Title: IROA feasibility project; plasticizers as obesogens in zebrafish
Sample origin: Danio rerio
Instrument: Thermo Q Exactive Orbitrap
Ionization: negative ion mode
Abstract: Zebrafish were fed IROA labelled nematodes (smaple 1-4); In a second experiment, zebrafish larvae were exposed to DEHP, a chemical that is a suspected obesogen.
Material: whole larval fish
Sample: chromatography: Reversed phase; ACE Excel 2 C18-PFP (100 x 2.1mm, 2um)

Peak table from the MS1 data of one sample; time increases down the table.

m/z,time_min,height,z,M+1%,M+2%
222.063,7.40,2.2e4,-,-,-
431.063,7.41,2.4e4,-,-,-
92.007,7.41,7.7e4,-,-,-
313.099,7.41,2.7e4,-,-,-
242.050,7.43,3.0e4,-,-,-
189.077,7.43,2.5e4,-,-,-
278.090,7.44,2.2e4,-,-,-
199.061,7.44,2.2e4,-,-,-
89.991,7.46,1.1e5,-,-,-
140.986,7.46,4.1e4,-,-,-
240.928,7.46,3.6e4,-,-,-
92.025,7.47,7.7e4,-,-,-
304.914,7.47,6.0e4,-,-,-
95.025,7.47,4.6e4,-,-,-
120.057,7.47,3.3e4,-,-,-
155.991,7.47,3.3e4,-,-,-
91.030,7.47,2.2e4,-,-,-
378.919,7.47,2.2e4,-,-,-
335.135,7.48,2.5e4,-,-,-
164.927,7.48,1.5e5,1,2,-
221.093,7.49,8.7e4,1,12,-
217.108,7.49,3.0e4,-,-,-
383.156,7.49,2.3e4,-,-,-
162.839,7.50,2.5e4,-,-,-
96.960,7.51,4.8e4,-,-,-
212.086,7.51,2.4e4,-,-,-
310.930,7.52,5.7e4,-,-,-
231.087,7.53,5.2e4,1,13,-
214.082,7.53,4.0e4,-,-,-
411.125,7.53,2.4e4,-,-,-
208.062,7.54,3.7e4,-,-,-
92.025,7.54,6.7e4,-,-,-
166.924,7.54,4.7e4,-,-,-
169.051,7.55,4.3e4,-,-,-
225.038,7.55,2.3e4,-,-,-
104.954,7.55,4.5e4,-,-,-
92.025,7.56,7.4e4,-,-,-
129.976,7.56,2.9e4,-,-,-
293.075,7.58,1.5e5,-,-,-
92.007,7.58,7.0e4,-,-,-
360.055,7.58,4.4e4,1,31,-
172.098,7.58,3.9e4,-,-,-
324.059,7.58,3.6e4,-,-,-
176.960,7.58,3.0e4,-,-,-
233.055,7.58,2.2e4,-,-,-
222.077,7.59,1.2e5,1,15,-
245.103,7.60,7.7e4,1,11,-
131.071,7.60,3.6e4,-,-,-
188.093,7.60,2.4e4,-,-,-
190.928,7.60,1.1e5,-,-,-
96.960,7.60,6.0e4,-,-,-
263.113,7.60,2.4e4,-,-,-
232.915,7.60,2.4e4,-,-,-
158.979,7.61,7.7e4,-,-,-
160.842,7.61,2.7e4,-,-,-
175.959,7.62,7.0e4,-,-,-
164.957,7.62,6.0e4,-,-,-
180.973,7.62,1.3e5,-,-,-
215.092,7.62,3.1e4,-,-,-
248.960,7.63,6.8e4,-,-,-
122.036,7.64,1.6e5,-,-,-
154.062,7.64,3.4e4,-,-,-
119.947,7.64,2.9e4,-,-,-
404.047,7.64,2.2e4,-,-,-
124.051,7.64,5.8e4,-,-,-
342.076,7.64,5.7e4,-,-,-
97.040,7.64,5.4e4,-,-,-
164.047,7.64,4.8e4,-,-,-
187.061,7.64,4.4e4,-,-,-
318.079,7.64,3.5e4,-,-,-
291.078,7.64,2.9e4,-,-,-
334.047,7.64,2.4e4,-,-,-
209.068,7.64,2.1e4,-,-,-
336.060,7.64,1.4e5,1,26,-
264.061,7.64,1.3e5,1,22,-
175.062,7.64,4.1e4,-,-,-
150.031,7.64,4.0e4,-,-,-
273.083,7.64,3.3e4,-,-,-
210.973,7.64,3.3e4,-,-,-
132.057,7.64,2.5e4,-,-,-
191.057,7.64,2.3e4,-,-,-
183.030,7.64,2.2e4,-,-,-
152.047,7.65,1.5e5,-,-,-
109.041,7.65,1.5e5,-,-,-
125.036,7.65,1.5e5,-,-,-
220.939,7.65,1.5e5,-,-,-
72.992,7.65,1.4e5,-,-,-
108.020,7.65,1.1e5,-,-,-
116.035,7.65,1.0e5,-,-,-
92.025,7.65,8.5e4,-,-,-
134.036,7.65,7.2e4,-,-,-
95.025,7.65,7.1e4,-,-,-
140.047,7.65,7.1e4,-,-,-
127.051,7.65,6.9e4,-,-,-
155.046,7.65,6.6e4,-,-,-
326.096,7.65,6.6e4,-,-,-
87.008,7.65,6.5e4,-,-,-
110.036,7.65,5.9e4,-,-,-
126.031,7.65,5.4e4,-,-,-
148.051,7.65,5.2e4,-,-,-
96.009,7.65,5.1e4,-,-,-
121.041,7.65,4.7e4,-,-,-
107.036,7.65,4.6e4,-,-,-
131.036,7.65,4.2e4,-,-,-
497.160,7.65,4.1e4,-,-,-
90.009,7.65,3.9e4,-,-,-
119.025,7.65,3.6e4,-,-,-
156.041,7.65,3.4e4,-,-,-
118.041,7.65,3.4e4,-,-,-
117.019,7.65,3.3e4,-,-,-
149.047,7.65,3.1e4,-,-,-
131.998,7.65,3.0e4,-,-,-
194.056,7.65,2.9e4,-,-,-
452.230,7.65,2.9e4,-,-,-
150.067,7.65,2.8e4,-,-,-
142.015,7.65,2.8e4,-,-,-
130.041,7.65,2.7e4,-,-,-
185.082,7.65,2.5e4,-,-,-
304.078,7.65,2.5e4,-,-,-
161.046,7.65,2.5e4,-,-,-
193.073,7.65,2.4e4,-,-,-
432.173,7.65,1.4e5,1,28,18
442.206,7.65,1.3e5,-,-,-
252.106,7.65,1.2e5,-,-,-
132.995,7.65,1.1e5,-,-,-
259.119,7.65,1.0e5,-,-,-
519.216,7.65,9.4e4,-,-,-
511.198,7.65,8.8e4,1,45,-
412.204,7.65,4.8e4,-,-,-
231.087,7.65,4.5e4,-,-,-
673.303,7.65,4.0e4,-,-,-
366.045,7.65,3.9e4,-,-,-
76.030,7.65,3.8e4,-,-,-
672.302,7.65,3.6e4,-,-,-
152.100,7.65,3.3e4,-,-,-
271.141,7.65,3.1e4,-,-,-
162.112,7.65,2.9e4,-,-,-
206.409,7.65,2.9e4,-,-,-
671.286,7.65,2.8e4,-,-,-
288.120,7.65,2.4e4,-,-,-
228.099,7.65,2.3e4,-,-,-
212.113,7.65,1.2e5,-,-,-
505.181,7.65,1.2e5,1,27,-
181.014,7.65,1.1e5,-,-,-
242.078,7.65,9.9e4,-,-,-
116.050,7.65,9.2e4,-,-,-
674.299,7.65,8.9e4,1,25,-
680.317,7.65,7.4e4,1,42,-
273.097,7.65,6.8e4,-,-,-
133.014,7.65,6.5e4,-,-,-
312.095,7.65,5.1e4,-,-,-
243.087,7.65,3.7e4,-,-,-
169.126,7.65,3.3e4,-,-,-
244.074,7.65,3.2e4,-,-,-
222.080,7.65,3.0e4,-,-,-
332.125,7.65,3.0e4,-,-,-
249.090,7.65,2.9e4,-,-,-
663.267,7.65,2.3e4,-,-,-
513.198,7.66,1.2e5,-,-,-
252.093,7.66,8.8e4,-,-,-
430.244,7.66,5.7e4,-,-,-
266.057,7.66,4.4e4,-,-,-
427.239,7.66,4.1e4,-,-,-
94.980,7.66,3.7e4,-,-,-
80.974,7.66,3.5e4,-,-,-
407.173,7.66,3.4e4,-,-,-
439.187,7.66,3.0e4,-,-,-
75.030,7.66,2.6e4,-,-,-
750.308,7.66,2.5e4,-,-,-
344.183,7.66,1.5e5,1,17,-
241.072,7.66,8.5e4,-,-,-
214.446,7.66,4.8e4,-,-,-
666.283,7.66,4.3e4,-,-,-
236.102,7.66,4.2e4,-,-,-
170.057,7.66,4.0e4,-,-,-
76.030,7.66,4.0e4,-,-,-
230.114,7.66,3.9e4,-,-,-
213.789,7.66,3.9e4,-,-,-
502.162,7.66,3.6e4,-,-,-
163.063,7.66,3.6e4,-,-,-
677.298,7.66,2.6e4,-,-,-
283.107,7.66,2.6e4,-,-,-
259.082,7.66,2.5e4,-,-,-
239.059,7.66,2.5e4,-,-,-
112.051,7.66,2.2e4,-,-,-
417.205,7.66,5.6e4,-,-,-
688.340,7.66,4.9e4,-,-,-
280.106,7.66,4.5e4,-,-,-
310.108,7.66,4.5e4,-,-,-
217.072,7.66,3.8e4,-,-,-
157.051,7.66,2.6e4,-,-,-
449.222,7.66,2.3e4,-,-,-
166.023,7.66,2.3e4,-,-,-
495.149,7.66,2.3e4,-,-,-
467.201,7.66,2.2e4,-,-,-
237.063,7.66,2.2e4,-,-,-
270.007,7.66,2.1e4,-,-,-
334.079,7.67,4.6e4,-,-,-
459.258,7.67,4.1e4,-,-,-
333.041,7.67,3.4e4,-,-,-
343.074,7.67,3.1e4,-,-,-
349.151,7.67,2.8e4,-,-,-
261.041,7.67,2.8e4,-,-,-
388.068,7.67,2.8e4,-,-,-
481.240,7.67,2.6e4,-,-,-
503.172,7.67,2.3e4,-,-,-
92.007,7.67,8.1e4,-,-,-
508.180,7.67,3.0e4,1,49,-
121.052,7.67,2.4e4,-,-,-
299.097,7.67,5.8e4,-,-,-
264.091,7.67,5.5e4,-,-,-
360.049,7.67,2.5e4,-,-,-
350.093,7.68,1.2e5,-,-,-
97.004,7.68,6.3e4,-,-,-
412.064,7.68,5.0e4,-,-,-
119.947,7.68,2.9e4,-,-,-
334.047,7.68,2.7e4,-,-,-
202.991,7.68,2.4e4,-,-,-
245.103,7.68,1.1e5,1,12,-
112.989,7.69,4.7e4,-,-,-
152.978,7.69,4.4e4,-,-,-
171.067,7.70,3.4e4,-,-,-
198.936,7.70,7.9e4,-,-,-
172.940,7.71,3.2e4,-,-,-
92.007,7.72,7.6e4,-,-,-
127.040,7.72,3.7e4,-,-,-
262.128,7.72,2.6e4,-,-,-
270.145,7.72,3.9e4,-,-,-
201.077,7.74,5.5e4,-,-,-
146.961,7.75,1.3e5,-,-,-
218.946,7.75,5.8e4,-,-,-
240.928,7.75,3.1e4,-,-,-
315.095,7.77,3.1e4,1,28,-
92.025,7.80,5.6e4,-,-,-
99.019,7.80,5.1e4,-,-,-
131.071,7.80,3.8e4,-,-,-
218.101,7.82,2.4e4,-,-,-
259.129,7.82,2.3e4,-,-,-
92.007,7.82,7.3e4,-,-,-
226.119,7.82,5.9e4,-,-,-
137.024,7.83,6.8e4,-,-,-
203.056,7.84,3.5e4,-,-,-
201.077,7.84,5.8e4,1,10,-
99.019,7.84,4.9e4,-,-,-
98.024,7.85,5.0e4,-,-,-
203.092,7.85,2.9e4,-,-,-
483.077,7.85,3.1e4,1,28,-
241.119,7.86,2.2e4,-,-,-
181.048,7.86,4.6e4,-,-,-
521.213,7.86,2.6e4,1,13,-
92.025,7.87,6.2e4,-,-,-
98.024,7.87,5.2e4,-,-,-
72.992,7.87,6.4e4,-,-,-
158.082,7.88,7.0e4,-,-,-
227.093,7.88,2.2e4,-,-,-
92.007,7.88,7.2e4,-,-,-
72.992,7.90,6.4e4,-,-,-
180.030,7.90,6.2e4,1,5,-
87.008,7.90,5.0e4,-,-,-
103.014,7.90,3.9e4,-,-,-
160.842,7.90,3.2e4,-,-,-
169.051,7.90,4.1e4,-,-,-
125.061,7.90,4.0e4,-,-,-
233.102,7.90,2.3e4,-,-,-
98.024,7.93,4.5e4,-,-,-
192.030,7.95,1.0e5,1,10,-
127.077,7.95,7.0e4,1,9,-
171.067,7.95,4.3e4,-,-,-
72.992,7.96,5.6e4,-,-,-
92.007,7.98,7.5e4,-,-,-
359.098,7.98,3.0e4,1,21,-
92.025,7.99,5.3e4,-,-,-
95.025,8.00,3.5e4,-,-,-
185.027,8.02,1.2e5,1,12,5
89.991,8.02,4.5e4,-,-,-
92.025,8.03,5.1e4,-,-,-
162.839,8.03,3.0e4,-,-,-
233.006,8.03,7.5e4,1,12,-
215.093,8.03,4.9e4,1,11,-
254.988,8.03,3.4e4,-,-,-
248.972,8.04,3.5e4,-,-,-
227.132,8.05,2.5e4,1,20,-
168.145,8.07,3.2e4,-,-,-
243.087,8.09,2.1e4,-,-,-
158.082,8.10,1.5e5,1,8,-
164.102,8.10,8.7e4,-,-,-
378.919,8.10,2.8e4,-,-,-
112.989,8.10,4.9e4,-,-,-
280.966,8.11,4.0e4,-,-,-
127.076,8.11,8.6e4,1,7,-
99.019,8.11,3.8e4,-,-,-
239.055,8.11,3.3e4,-,-,-
348.953,8.11,3.1e4,-,-,-
92.007,8.12,7.9e4,-,-,-
171.067,8.12,7.7e4,-,-,-
92.025,8.12,4.5e4,-,-,-
203.092,8.12,3.2e4,-,-,-
348.058,8.12,4.7e4,1,24,-
98.024,8.12,4.1e4,-,-,-
354.076,8.12,3.5e4,-,-,-
424.066,8.12,3.5e4,-,-,-
254.079,8.12,2.4e4,-,-,-
437.210,8.12,2.1e4,-,-,-
356.077,8.13,1.1e5,1,3,-
362.095,8.13,9.4e4,-,-,-
453.245,8.13,7.7e4,-,-,-
272.124,8.13,6.7e4,-,-,-
262.096,8.13,6.4e4,-,-,-
445.226,8.13,6.2e4,1,21,-
217.095,8.13,5.4e4,-,-,-
293.103,8.13,5.1e4,-,-,-
284.077,8.13,4.4e4,1,20,27
264.108,8.13,2.8e4,-,-,-
124.077,8.13,2.2e4,-,-,-
264.093,8.13,2.2e4,-,-,-
283.068,8.13,4.5e4,-,-,-
181.126,8.13,2.9e4,-,-,-
112.999,8.14,6.5e4,-,-,-
129.976,8.14,4.9e4,-,-,-
255.087,8.14,4.8e4,-,-,-
197.963,8.14,2.9e4,-,-,-
180.973,8.15,1.5e5,-,-,-
185.027,8.15,3.3e4,-,-,-
215.092,8.15,1.5e5,1,9,-
213.964,8.16,4.1e4,1,7,6
195.066,8.17,6.3e4,1,14,-
233.006,8.19,6.4e4,1,10,-
254.114,8.19,2.7e4,-,-,-
185.082,8.20,3.6e4,-,-,-
190.991,8.21,1.5e5,2,18,-
112.989,8.21,5.2e4,-,-,-
289.129,8.21,3.9e4,-,-,-
215.092,8.21,8.9e4,1,10,-
273.098,8.21,2.5e4,1,22,-
168.145,8.23,4.1e4,-,-,-
92.025,8.23,4.0e4,-,-,-
145.087,8.25,3.6e4,-,-,-
164.102,8.26,1.1e5,-,-,-
166.924,8.26,5.7e4,-,-,-
229.107,8.26,4.2e4,-,-,-
240.135,8.27,2.4e4,-,-,-
255.087,8.29,4.2e4,1,12,-
92.025,8.31,3.8e4,-,-,-
257.104,8.31,4.6e4,1,13,-
98.024,8.31,3.2e4,-,-,-
225.076,8.32,4.0e4,1,15,-
331.139,8.32,2.6e4,1,17,-
332.125,8.33,3.6e4,1,24,-
164.957,8.34,5.9e4,-,-,-
247.119,8.34,7.8e4,1,13,-
178.948,8.35,5.2e4,-,-,-
304.914,8.35,6.5e4,-,-,-
104.954,8.36,5.4e4,-,-,-
164.927,8.37,1.5e5,-,-,-
159.066,8.37,2.8e4,-,-,-
232.915,8.38,2.7e4,-,-,-
102.956,8.38,1.4e5,-,-,-
248.960,8.38,8.1e4,-,-,-
92.025,8.38,4.2e4,-,-,-
317.123,8.41,6.4e4,1,21,-
215.092,8.41,3.9e4,-,-,-
185.082,8.42,6.3e4,1,9,-
202.109,8.42,2.6e4,-,-,-
207.012,8.43,2.5e4,-,-,-
310.930,8.43,6.2e4,-,-,-
217.108,8.43,2.3e4,-,-,-
316.947,8.44,3.0e4,-,-,-
197.046,8.44,2.6e4,-,-,-
95.025,8.45,2.1e4,-,-,-
375.166,8.46,3.1e4,1,21,-
378.919,8.46,3.3e4,1,6,-
187.097,8.47,2.8e4,1,9,-
259.155,8.47,2.6e4,-,-,-
92.025,8.48,4.2e4,-,-,-
88.003,8.49,1.4e5,-,-,-
146.939,8.49,9.8e4,-,-,-
273.098,8.49,4.0e4,-,-,-
242.115,8.49,2.2e4,-,-,-
92.007,8.49,7.8e4,-,-,-
164.836,8.49,3.9e4,-,-,-
170.871,8.49,3.3e4,-,-,-
170.834,8.49,3.1e4,-,-,-
172.868,8.49,2.7e4,-,-,-
217.108,8.49,2.3e4,-,-,-
323.055,8.50,3.0e4,-,-,-
452.009,8.50,2.6e4,-,-,-
352.040,8.50,2.4e4,-,-,-
71.013,8.50,1.4e5,-,-,-
509.137,8.51,1.4e5,1,13,-
231.708,8.51,1.1e5,-,-,-
503.122,8.51,5.7e4,-,-,-
525.101,8.51,4.8e4,-,-,-
158.216,8.51,3.5e4,-,-,-
736.211,8.51,9.9e4,-,-,-
257.935,8.51,5.1e4,-,-,-
132.030,8.51,3.6e4,-,-,-
742.227,8.51,1.1e5,-,-,-
344.058,8.51,1.1e5,-,-,-
549.126,8.51,7.3e4,1,22,-
758.187,8.51,5.1e4,-,-,-
